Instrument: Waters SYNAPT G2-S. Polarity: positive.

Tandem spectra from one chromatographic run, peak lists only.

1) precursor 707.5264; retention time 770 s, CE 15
| Product m/z | intensity |
| :--- | :--- |
| 425.322 | 14.2 |
| 439.203 | 65.2 |
| 495.263 | 100.0 |
| 495.280 | 17.3 |
| 496.266 | 41.2 |
| 551.325 | 30.2 |
| 552.332 | 39.8 |
| 607.397 | 29.7 |
| 608.385 | 13.5 |
| 608.397 | 14.1 |
| 663.440 | 52.5 |
| 663.456 | 44.6 |
| 664.459 | 17.2 |
| 707.535 | 20.7 |

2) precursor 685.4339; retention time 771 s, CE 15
| Product m/z | intensity |
| :--- | :--- |
| 207.032 | 20.6 |
| 207.036 | 7.8 |
| 221.084 | 15.2 |
| 267.002 | 7.3 |
| 341.016 | 29.0 |
| 342.018 | 32.5 |
| 343.020 | 9.7 |
| 355.073 | 14.8 |
| 357.065 | 6.7 |
| 357.144 | 8.1 |
| 400.981 | 8.4 |
| 429.087 | 36.0 |
| 431.087 | 7.3 |
| 685.436 | 100.0 |

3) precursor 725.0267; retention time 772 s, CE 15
| Product m/z | intensity |
| :--- | :--- |
| 139.040 | 3.1 |
| 157.906 | 3.8 |
| 173.154 | 3.2 |
| 429.281 | 3.6 |
| 465.412 | 2.9 |
| 535.295 | 3.7 |
| 537.487 | 2.6 |
| 679.461 | 4.3 |
| 685.403 | 2.7 |
| 685.435 | 100.0 |
| 686.431 | 30.1 |
| 686.446 | 15.7 |
| 687.438 | 11.3 |
| 725.024 | 5.7 |

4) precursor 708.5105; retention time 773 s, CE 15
| Product m/z | intensity |
| :--- | :--- |
| 327.076 | 12.2 |
| 383.143 | 15.8 |
| 439.203 | 66.2 |
| 440.207 | 30.3 |
| 495.267 | 100.0 |
| 496.266 | 44.5 |
| 551.330 | 58.6 |
| 551.340 | 23.1 |
| 552.330 | 37.8 |
| 607.391 | 62.7 |
| 608.392 | 23.5 |
| 663.453 | 85.2 |
| 664.443 | 10.6 |
| 664.458 | 34.6 |

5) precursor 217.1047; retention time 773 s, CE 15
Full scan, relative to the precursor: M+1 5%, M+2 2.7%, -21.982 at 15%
| Product m/z | intensity |
| :--- | :--- |
| 120.062 | 41.7 |
| 124.091 | 36.1 |
| 133.078 | 43.1 |
| 143.072 | 56.9 |
| 145.090 | 30.6 |
| 148.036 | 29.2 |
| 162.102 | 100.0 |
| 174.107 | 30.6 |
| 178.124 | 33.3 |
| 189.109 | 31.9 |
| 191.120 | 33.3 |
| 200.075 | 31.9 |
| 202.098 | 31.9 |
| 204.078 | 40.3 |

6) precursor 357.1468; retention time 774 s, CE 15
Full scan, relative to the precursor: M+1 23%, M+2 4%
| Product m/z | intensity |
| :--- | :--- |
| 118.957 | 54.4 |
| 177.157 | 45.6 |
| 212.969 | 46.7 |
| 217.158 | 43.3 |
| 221.760 | 41.1 |
| 247.293 | 100.0 |
| 257.202 | 57.8 |
| 262.137 | 47.8 |
| 266.889 | 40.0 |
| 268.738 | 58.9 |
| 273.876 | 58.9 |
| 295.861 | 62.2 |
| 313.128 | 46.7 |
| 357.149 | 96.5 |

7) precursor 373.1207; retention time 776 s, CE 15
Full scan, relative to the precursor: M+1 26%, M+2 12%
| Product m/z | intensity |
| :--- | :--- |
| 114.090 | 50.9 |
| 206.016 | 45.6 |
| 206.754 | 66.7 |
| 241.207 | 42.1 |
| 263.844 | 82.5 |
| 269.043 | 86.0 |
| 287.002 | 47.4 |
| 287.143 | 42.1 |
| 297.237 | 100.0 |
| 302.185 | 65.1 |
| 332.215 | 52.6 |
| 332.239 | 47.4 |
| 341.022 | 71.9 |
| 357.071 | 42.1 |

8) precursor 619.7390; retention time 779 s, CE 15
| Product m/z | intensity |
| :--- | :--- |
| 115.096 | 63.5 |
| 126.830 | 82.4 |
| 146.044 | 74.3 |
| 156.987 | 68.9 |
| 273.176 | 100.0 |
| 319.805 | 81.1 |
| 330.255 | 77.1 |
| 358.070 | 63.5 |
| 415.367 | 72.9 |
| 469.970 | 75.7 |
| 506.675 | 71.6 |
| 507.218 | 71.6 |
| 519.031 | 70.3 |
| 590.072 | 70.3 |

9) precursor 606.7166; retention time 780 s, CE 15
| Product m/z | intensity |
| :--- | :--- |
| 147.068 | 27.4 |
| 200.864 | 43.8 |
| 221.085 | 49.0 |
| 235.768 | 78.4 |
| 266.997 | 35.9 |
| 285.210 | 30.7 |
| 285.244 | 34.6 |
| 291.231 | 34.0 |
| 355.069 | 100.0 |
| 355.750 | 30.1 |
| 371.163 | 32.0 |
| 383.144 | 41.8 |
| 488.353 | 25.5 |
| 496.263 | 69.3 |

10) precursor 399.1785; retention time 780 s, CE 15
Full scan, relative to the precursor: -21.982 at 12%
| Product m/z | intensity |
| :--- | :--- |
| 107.051 | 8.6 |
| 142.939 | 7.6 |
| 222.107 | 6.9 |
| 232.039 | 6.9 |
| 257.115 | 12.5 |
| 261.297 | 12.5 |
| 283.263 | 30.3 |
| 284.262 | 6.6 |
| 285.815 | 6.9 |
| 311.293 | 22.9 |
| 356.327 | 7.9 |
| 357.146 | 29.6 |
| 358.150 | 23.1 |
| 399.178 | 100.0 |

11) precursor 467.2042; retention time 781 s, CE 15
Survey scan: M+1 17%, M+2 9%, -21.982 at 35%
| Product m/z | intensity |
| :--- | :--- |
| 111.045 | 22.9 |
| 114.059 | 24.8 |
| 198.964 | 44.4 |
| 226.213 | 22.2 |
| 242.958 | 49.0 |
| 311.087 | 32.7 |
| 354.172 | 22.2 |
| 355.082 | 26.9 |
| 358.148 | 31.2 |
| 371.165 | 19.0 |
| 399.163 | 34.0 |
| 399.179 | 100.0 |
| 409.378 | 19.0 |
| 467.206 | 87.8 |

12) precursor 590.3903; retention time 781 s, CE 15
| Product m/z | intensity |
| :--- | :--- |
| 121.066 | 89.1 |
| 122.069 | 65.5 |
| 196.110 | 63.6 |
| 199.172 | 100.0 |
| 216.926 | 56.3 |
| 247.204 | 65.5 |
| 275.111 | 60.0 |
| 311.094 | 58.2 |
| 320.865 | 67.3 |
| 364.187 | 54.5 |
| 376.206 | 89.1 |
| 389.098 | 63.6 |
| 567.294 | 96.4 |
| 575.102 | 54.5 |
